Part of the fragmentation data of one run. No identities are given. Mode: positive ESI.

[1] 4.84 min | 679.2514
149.058 (40)
179.006 (48)
267.054 (52)
337.106 (573)
338.108 (130)
344.030 (42)
365.137 (1000)
366.140 (232)
619.224 (151)
677.355 (70)

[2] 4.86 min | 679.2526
81.069 (65)
179.001 (69)
263.234 (81)
337.104 (505)
337.275 (175)
338.109 (144)
365.139 (1000)
366.138 (246)
469.046 (68)
619.225 (164)

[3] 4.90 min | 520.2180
86.095 (43)
99.042 (62)
105.033 (312)
124.998 (42)
149.059 (1000)
150.062 (110)
184.072 (325)
193.085 (72)
293.097 (49)
337.123 (87)

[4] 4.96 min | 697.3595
95.085 (277)
118.065 (324)
120.081 (514)
146.061 (1000)
197.015 (292)
224.169 (249)
293.134 (352)
313.129 (356)
355.228 (237)
474.206 (522)

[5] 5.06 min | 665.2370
89.058 (38)
177.117 (35)
221.142 (26)
320.228 (39)
337.105 (445)
351.062 (27)
351.121 (1000)
352.124 (184)
353.122 (29)
663.361 (34)

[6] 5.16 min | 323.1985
109.005 (70)
136.999 (1000)
137.057 (42)
139.003 (36)
155.010 (209)
193.060 (42)
211.074 (281)
267.136 (131)
285.042 (33)
323.198 (43)

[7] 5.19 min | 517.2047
104.107 (267)
105.034 (173)
149.059 (1000)
150.063 (76)
193.087 (155)
233.079 (98)
359.173 (72)
459.244 (175)
515.206 (76)
515.297 (110)

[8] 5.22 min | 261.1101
100.109 (74)
117.069 (90)
132.072 (108)
179.001 (97)
179.999 (69)
180.102 (54)
205.827 (62)
261.113 (1000)

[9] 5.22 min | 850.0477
95.009 (59)
104.110 (89)
227.922 (85)
245.930 (64)
515.960 (71)
675.973 (148)
693.990 (84)
808.001 (1000)
808.996 (61)
850.056 (111)

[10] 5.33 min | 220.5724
77.038 (88)
92.014 (74)
105.033 (1000)
107.048 (72)
117.000 (140)
160.999 (129)
179.001 (121)
197.007 (101)
215.026 (405)
218.068 (72)

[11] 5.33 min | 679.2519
337.105 (1000)
338.109 (145)
365.135 (386)
366.140 (116)

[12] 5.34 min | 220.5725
105.033 (1000)
108.975 (108)
137.926 (96)
159.005 (86)
161.130 (86)
161.993 (204)
179.000 (389)
184.004 (91)
197.012 (241)
215.024 (239)

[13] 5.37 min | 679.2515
133.085 (50)
331.174 (41)
337.105 (1000)
338.110 (148)
365.137 (709)
366.138 (118)
367.145 (45)
401.260 (44)
676.906 (134)
677.404 (42)

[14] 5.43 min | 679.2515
89.060 (43)
319.196 (86)
337.106 (670)
337.204 (164)
338.117 (50)
338.204 (66)
355.213 (60)
365.135 (1000)
366.139 (174)
676.398 (52)

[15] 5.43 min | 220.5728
77.037 (116)
95.050 (143)
105.033 (1000)
106.038 (108)
160.993 (132)
179.002 (388)
197.014 (169)
204.979 (74)
215.018 (145)
216.025 (90)

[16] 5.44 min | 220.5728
77.038 (201)
104.967 (73)
105.033 (1000)
163.075 (107)
179.002 (342)
197.009 (250)
199.025 (70)
200.980 (95)
209.011 (83)
215.021 (296)

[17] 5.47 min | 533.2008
105.033 (564)
160.990 (104)
163.075 (380)
179.001 (96)
197.012 (81)
215.022 (68)
301.110 (243)
362.128 (1000)
363.130 (116)
503.139 (154)

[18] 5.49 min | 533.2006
105.033 (472)
160.992 (96)
163.075 (365)
179.001 (79)
197.012 (94)
215.022 (67)
301.109 (193)
362.128 (1000)
363.131 (105)
503.139 (129)

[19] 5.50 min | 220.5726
77.039 (124)
105.033 (1000)
106.036 (66)
108.972 (44)
160.989 (102)
163.074 (133)
179.002 (133)
194.974 (52)
197.013 (141)
215.023 (242)

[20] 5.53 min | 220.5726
77.038 (165)
95.049 (76)
105.033 (1000)
106.037 (134)
150.984 (85)
160.991 (81)
163.074 (158)
179.000 (128)
197.012 (251)
215.024 (117)

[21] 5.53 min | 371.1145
77.039 (93)
95.049 (21)
105.033 (1000)
106.037 (47)
163.076 (483)
164.076 (64)
295.052 (22)
311.054 (22)

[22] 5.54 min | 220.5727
77.037 (168)
105.033 (1000)
106.037 (98)
160.988 (120)
163.076 (164)
164.986 (72)
179.001 (230)
197.006 (101)
211.989 (64)
215.022 (93)

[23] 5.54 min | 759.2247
105.033 (113)
160.990 (226)
163.076 (158)
179.001 (144)
197.010 (152)
399.111 (178)
417.077 (150)
435.089 (1000)
436.090 (235)
437.089 (359)

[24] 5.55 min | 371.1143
77.038 (149)
91.053 (38)
95.048 (42)
105.034 (1000)
106.034 (93)
132.975 (38)
163.076 (811)
164.078 (49)
293.027 (38)
295.053 (64)

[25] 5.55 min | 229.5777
105.033 (1000)
106.038 (53)
117.000 (119)
160.990 (185)
179.002 (423)
180.005 (58)
197.012 (524)
209.065 (182)
215.021 (212)
218.070 (96)

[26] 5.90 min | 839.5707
85.101 (6)
89.058 (8)
133.084 (14)
177.110 (8)
819.598 (6)
835.626 (25)
836.624 (13)
837.550 (18)
837.631 (7)
839.569 (1000)

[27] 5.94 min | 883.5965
89.060 (15)
133.083 (7)
134.090 (7)
177.113 (14)
221.138 (7)
863.635 (7)
879.646 (47)
880.654 (19)
881.644 (7)
883.597 (1000)

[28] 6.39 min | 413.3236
133.084 (28)
135.972 (19)
261.130 (19)
282.280 (19)
323.267 (19)
335.889 (18)
355.291 (25)
373.192 (18)
380.247 (18)
413.323 (1000)

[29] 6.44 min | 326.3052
81.068 (234)
83.088 (146)
93.071 (324)
95.084 (354)
110.109 (149)
119.084 (170)
135.117 (214)
251.080 (167)
265.250 (190)
326.307 (1000)

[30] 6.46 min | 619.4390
182.970 (14)
210.918 (16)
228.908 (14)
247.932 (14)
254.928 (15)
267.939 (17)
393.972 (17)
477.990 (14)
540.004 (16)
619.440 (1000)

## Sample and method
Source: Homo sapiens
Instrument: maXis
Preparation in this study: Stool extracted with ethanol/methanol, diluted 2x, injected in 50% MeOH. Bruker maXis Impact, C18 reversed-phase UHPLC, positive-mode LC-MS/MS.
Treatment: antibiotic use within <6 months
Material: stool
Clinical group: born by C-section
Extract: 90% EtOH
Study: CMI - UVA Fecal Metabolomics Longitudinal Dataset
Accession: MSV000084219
